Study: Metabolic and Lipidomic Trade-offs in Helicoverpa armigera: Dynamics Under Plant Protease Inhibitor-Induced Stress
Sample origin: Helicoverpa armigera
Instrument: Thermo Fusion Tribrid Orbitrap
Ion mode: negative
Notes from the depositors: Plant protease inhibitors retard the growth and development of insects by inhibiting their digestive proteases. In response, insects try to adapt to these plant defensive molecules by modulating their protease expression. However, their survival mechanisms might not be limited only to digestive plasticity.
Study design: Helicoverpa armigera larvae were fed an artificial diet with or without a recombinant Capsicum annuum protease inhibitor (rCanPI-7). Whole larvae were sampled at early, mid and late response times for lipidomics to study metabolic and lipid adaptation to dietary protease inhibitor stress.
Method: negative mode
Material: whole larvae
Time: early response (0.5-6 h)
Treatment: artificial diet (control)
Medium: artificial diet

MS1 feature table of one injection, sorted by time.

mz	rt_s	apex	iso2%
501.2237	128	2.9e4	-
446.9059	128	2.7e4	-
406.2356	128	2.6e4	-
529.1465	128	2.5e4	-
310.9309	128	2.4e4	-
394.8909	128	2.0e4	-
379.2602	128	1.9e4	-
520.9099	128	1.8e4	-
517.2507	128	1.8e4	-
514.8936	128	1.6e4	-
569.2108	128	1.6e4	-
588.3312	128	1.6e4	-
643.2592	128	1.5e4	-
586.2376	128	1.5e4	-
588.8978	128	1.4e4	-
332.9218	128	1.3e4	-
582.8806	128	1.2e4	-
462.8791	128	1.2e4	-
362.9411	128	1.1e4	-
536.8842	128	1.0e4	-
326.9032	128	9.7e3	-
383.1428	128	9.5e3	-
507.3248	128	9.1e3	-
422.1402	130	1.8e4	-
314.2339	130	1.5e4	-
888.5250	130	8.9e3	-
768.2936	132	8.1e4	-
447.2523	132	8.0e4	-
622.2904	132	4.4e4	-
762.2770	132	3.3e4	-
716.2799	132	3.2e4	-
578.3107	132	1.6e4	-
648.2936	134	5.6e4	-
500.2788	134	1.9e4	-
814.5619	136	4.9e4	-
844.5186	136	4.4e4	-
1039.6031	136	2.4e4	-
802.4723	136	2.1e4	-
616.3043	136	2.0e4	-
710.2631	136	1.5e4	-
952.5718	136	1.3e4	-
969.5974	136	1.1e4	-
477.2594	137	7.0e4	-
694.2900	137	6.0e4	-
1116.6395	137	5.5e4	15
565.2898	137	3.7e4	-
1074.5932	137	3.0e4	15
572.3109	137	2.5e4	-
608.3567	137	2.4e4	-
477.2451	137	2.1e4	-
678.3111	137	2.1e4	-
594.3432	137	2.1e4	-
465.3231	137	1.8e4	-
673.3956	137	1.7e4	-
613.3397	137	1.6e4	-
575.1957	137	1.5e4	-
763.2819	137	1.4e4	-
1073.6376	137	1.4e4	51
993.5975	137	1.2e4	-
1079.5751	137	1.2e4	-
1090.6234	137	1.2e4	-
1135.6342	137	1.2e4	-
659.3458	137	1.1e4	-
1015.6027	137	1.0e4	-
910.5242	137	9.9e3	-
1167.6276	137	9.2e3	-
758.2260	137	8.4e3	-
565.3564	139	6.7e4	-
631.3488	139	3.4e4	-
560.3734	139	3.0e4	-
476.3235	139	2.9e4	-
564.3898	139	2.9e4	-
602.3215	139	2.4e4	-
858.5654	139	1.6e4	-
564.2711	139	1.5e4	-
564.4121	139	1.4e4	-
997.5586	139	1.2e4	-
599.3232	139	1.2e4	-
438.2633	139	1.1e4	-
606.3415	139	9.4e3	-
636.3529	139	9.3e3	-
476.2547	141	8.5e4	-
476.3122	141	4.8e4	-
564.3745	141	4.6e4	-
564.2859	141	3.5e4	-
476.2433	141	3.4e4	-
479.3829	141	2.6e4	-
473.2084	141	2.6e4	-
846.5648	141	2.0e4	-
1126.5745	141	9.7e3	-
652.3480	141	9.0e3	-
561.3607	141	9.0e3	-
677.3919	141	8.9e3	-
1041.6194	142	8.0e4	22
999.5720	142	5.9e4	18
816.5781	142	2.3e4	-
770.4645	144	1.8e4	-
562.3246	144	1.6e4	-
632.3513	144	1.2e4	-
564.2001	144	1.1e4	-
1037.5201	144	8.6e3	-
975.5484	146	8.1e4	-
576.2041	146	1.9e4	-
426.2692	146	1.6e4	-
1125.5713	146	1.4e4	-
1021.5533	146	1.3e4	-
777.5770	146	1.2e4	-
594.2273	146	8.8e3	-
468.3352	148	6.2e4	-
507.2173	148	5.9e4	-
567.2725	148	4.9e4	-
492.3084	148	3.1e4	-
407.3176	148	2.8e4	-
408.3098	148	2.7e4	-
543.3301	148	2.2e4	-
733.4858	148	1.7e4	-
407.3271	148	1.6e4	-
522.3080	148	1.6e4	-
701.4772	148	1.5e4	-
536.2193	148	1.2e4	-
590.2600	148	1.1e4	-
622.2090	148	1.1e4	-
574.2446	148	1.1e4	-
476.3535	148	9.0e3	-
614.3466	148	8.9e3	-
783.5357	150	5.0e4	-
837.5743	150	2.3e4	-
1004.6176	150	2.2e4	-
533.3364	150	2.2e4	-
962.5705	150	1.9e4	-
580.3358	150	1.2e4	-
505.2594	150	1.1e4	-
535.2063	150	1.1e4	-
530.3353	150	1.0e4	-
404.8640	150	9.8e3	-
522.3041	150	9.4e3	-
781.5201	150	9.3e3	-
906.5612	151	8.5e4	13
994.6141	151	5.5e4	-
1131.5876	151	5.3e4	25
552.2165	151	5.2e4	-
976.5514	151	4.4e4	-
407.2718	151	4.0e4	-
560.2432	151	3.6e4	-
485.2615	151	3.2e4	-
565.3582	151	3.0e4	-
1043.5356	151	2.6e4	-
930.5852	151	2.5e4	-
537.2514	151	2.0e4	-
407.3219	151	1.4e4	-
393.2765	151	1.2e4	-
469.2499	151	1.2e4	-
621.2013	151	1.2e4	-
686.3950	151	1.1e4	-
492.2693	151	1.1e4	-
779.4677	151	1.0e4	-
552.3314	153	7.2e4	-
407.3054	153	4.9e4	-
974.5480	153	2.6e4	-
485.2992	153	2.2e4	-
562.3658	153	8.8e3	-
606.2370	155	4.9e4	-
623.3211	155	4.1e4	-
535.3052	155	4.0e4	-
464.2790	155	3.8e4	-
546.2721	155	2.6e4	-
1062.6013	155	2.5e4	-
491.2538	155	1.9e4	-
536.2989	155	1.8e4	-
505.2700	155	1.4e4	-
409.7428	155	1.4e4	-
561.2573	155	1.4e4	-
333.2204	155	9.8e3	-
470.2591	155	9.6e3	-
1059.5097	155	8.4e3	-
543.2666	157	6.2e4	-
483.2732	157	3.1e4	-
284.2233	157	2.2e4	-
337.2057	157	2.0e4	-
574.2560	157	1.5e4	-
465.2497	157	1.4e4	-
1053.5720	157	1.0e4	-
1042.5359	157	9.3e3	-
763.2800	157	8.7e3	-
1199.5748	158	1.9e4	-
590.2721	158	1.6e4	-
605.2377	158	1.5e4	-
1105.5056	158	9.0e3	-
343.2854	160	5.1e4	-
534.2370	160	3.3e4	-
585.3055	160	1.9e4	-
690.2771	160	1.6e4	-
1111.5228	160	1.5e4	-
857.5710	160	1.5e4	-
607.2404	160	1.4e4	-
381.3012	160	1.1e4	-
1193.5585	160	9.3e3	-
596.2389	160	8.7e3	-
417.2856	162	2.2e4	-
407.2592	162	2.0e4	42
533.2373	162	9.5e3	-
658.2461	162	8.8e3	-
596.2276	162	8.7e3	-
581.3149	164	8.6e4	-
604.3313	164	3.6e4	-
590.3467	164	2.4e4	-
365.2309	164	2.3e4	-
612.3289	164	2.2e4	-
566.3148	164	2.0e4	-
702.3122	164	1.4e4	-
536.2349	164	1.2e4	-
658.3272	164	1.0e4	-
768.2936	165	7.0e4	9
674.2242	165	3.4e4	-
611.3259	165	3.2e4	-
611.2542	165	3.0e4	-
622.3421	165	2.6e4	-
628.2282	165	2.3e4	-
602.2245	165	2.2e4	-
665.2931	165	1.9e4	-
830.2640	165	1.9e4	-
670.2124	165	1.7e4	-
696.2153	165	1.6e4	-
758.2648	165	1.4e4	-
433.2182	165	1.3e4	-
898.2514	165	1.3e4	-
764.2027	165	1.3e4	-
784.2679	165	1.3e4	-
837.2841	165	1.1e4	-
624.3244	165	1.1e4	-
952.1910	165	1.1e4	-
442.1668	165	1.0e4	-
653.3016	165	8.8e3	-
733.2802	165	8.5e3	-
395.2914	167	6.4e4	18
553.2702	167	5.2e4	-
748.2283	167	5.0e4	-
608.3269	167	4.7e4	-
816.2161	167	2.8e4	-
453.3225	167	1.8e4	-
629.3151	167	1.8e4	-
620.3376	167	1.4e4	-
542.2515	167	1.4e4	-
878.1867	167	1.1e4	-
946.1736	167	8.5e3	-
520.3040	169	2.4e4	-
810.1989	169	2.2e4	-
733.4173	169	2.2e4	-
551.2990	169	2.1e4	40
904.2683	169	1.8e4	-
621.2571	169	1.7e4	-
884.2037	169	1.5e4	-
404.2571	169	1.4e4	-
972.2553	169	1.2e4	-
747.2292	169	1.0e4	-
852.2552	169	8.8e3	-
673.2250	169	8.5e3	-
440.1507	171	4.6e4	-
836.2808	171	3.2e4	-
742.2118	171	2.3e4	-
396.1613	171	2.0e4	-
679.2419	171	1.5e4	-
400.9089	171	1.3e4	-
475.1757	171	1.2e4	-
507.3148	171	1.1e4	-
738.1996	171	1.1e4	-
535.2472	171	9.6e3	-
332.9217	171	9.6e3	-
826.2521	171	9.4e3	-
424.1557	173	3.5e4	-
395.1530	173	2.9e4	-
242.9434	173	2.5e4	-
407.1876	173	2.5e4	-
374.3275	173	1.5e4	-
270.7788	173	1.1e4	-
689.2453	173	9.7e3	-
362.2466	174	7.8e4	32
812.5604	174	3.3e4	-
394.8909	174	2.6e4	-
381.2315	174	1.7e4	-
434.2526	174	1.2e4	-
502.2942	174	1.1e4	-
971.6111	176	3.2e4	-
578.3459	176	1.1e4	-
1107.5855	176	1.0e4	-
495.2731	176	9.0e3	-
416.3018	176	8.6e3	-
540.3122	178	5.9e4	-
540.3213	178	5.1e4	-
540.3069	178	4.5e4	-
670.2887	178	3.5e4	-
666.2771	178	3.1e4	29
880.2678	178	2.8e4	-
806.2638	178	2.6e4	-
1059.6630	178	2.2e4	-
540.2997	178	1.5e4	-
1039.5988	178	1.5e4	-
541.3085	178	1.4e4	-
902.6240	178	1.3e4	-
828.2547	178	1.3e4	-
1127.6504	178	1.1e4	-
660.2904	178	1.1e4	-
1175.5727	178	9.5e3	-
822.2366	178	9.1e3	-
530.3019	180	6.7e4	35
812.2805	180	5.9e4	15
480.3094	180	5.3e4	-
1035.6630	180	3.9e4	21
738.2763	180	3.4e4	-
598.2895	180	3.3e4	34
692.2795	180	2.5e4	-
624.2922	180	2.4e4	-
1103.6500	180	1.9e4	-
874.2511	180	1.9e4	-
760.2667	180	1.7e4	-
942.2384	180	1.5e4	-
592.3032	180	1.1e4	-
734.2644	181	2.2e4	24
948.2554	181	1.7e4	-
1171.6381	181	1.4e4	-
802.2518	181	1.2e4	-
1016.2425	181	1.2e4	-
754.2484	181	8.7e3	-
722.2978	181	8.6e3	-
409.2357	183	2.8e4	-
896.2411	183	9.9e3	-
807.2668	183	8.6e3	-
384.9350	185	5.5e4	-
310.9309	185	3.5e4	-
468.8964	185	1.7e4	-
462.8791	185	1.3e4	-
446.9058	187	4.3e4	-
639.4482	187	2.2e4	-
409.2266	187	1.7e4	-
306.9189	187	1.4e4	-
571.2264	187	1.3e4	-
402.2681	187	1.3e4	-
946.6109	187	1.2e4	-
1014.5990	187	1.2e4	-
508.8762	187	1.1e4	-
425.2579	187	1.0e4	-
238.9315	187	9.6e3	-
576.8633	187	8.4e3	-
436.8770	187	8.4e3	-
316.9477	189	7.2e4	-
452.9226	189	5.6e4	-
545.2759	189	4.5e4	-
655.2413	189	4.4e4	-
248.9604	189	4.3e4	-
520.9100	189	3.3e4	-
514.8930	189	3.1e4	-
619.4214	189	3.1e4	-
503.2393	189	2.8e4	-
649.2246	189	2.4e4	-
383.2768	189	2.3e4	-
582.8807	189	2.2e4	-
588.8974	189	2.2e4	-
878.6240	189	2.2e4	-
874.5457	189	2.1e4	-
767.5904	189	2.0e4	-
717.2118	189	1.9e4	-
299.0951	189	1.9e4	-
785.1991	189	1.8e4	-
419.2680	189	1.8e4	-
577.2247	189	1.7e4	-
468.2688	189	1.5e4	-
328.0981	189	1.4e4	-
528.2140	189	1.2e4	-
650.8679	189	1.2e4	-
326.9032	189	1.2e4	-
536.8841	189	1.1e4	-
440.8888	189	1.1e4	-
467.2528	189	1.1e4	-
510.8813	189	1.1e4	-
671.2152	189	1.0e4	-
519.2524	189	1.0e4	-
565.2587	189	1.0e4	-
739.2027	189	1.0e4	-
322.9136	189	9.8e3	-
323.2590	189	9.7e3	-
645.2126	189	9.7e3	-
254.9263	189	8.8e3	-
535.2395	189	8.8e3	-
344.0932	189	8.4e3	-
378.9183	190	5.9e4	-
444.3330	190	4.1e4	-
723.2287	190	2.9e4	-
387.2302	190	2.8e4	-
441.2498	190	2.7e4	28
581.2365	190	2.6e4	-
513.2493	190	2.2e4	-
509.2374	190	2.1e4	-
255.2328	190	2.1e4	-
360.7145	190	1.9e4	-
791.2160	190	1.9e4	-
442.8938	190	1.8e4	-
374.9064	190	1.6e4	-
362.9408	190	1.5e4	-
890.5402	190	1.5e4	-
603.2278	190	1.3e4	-
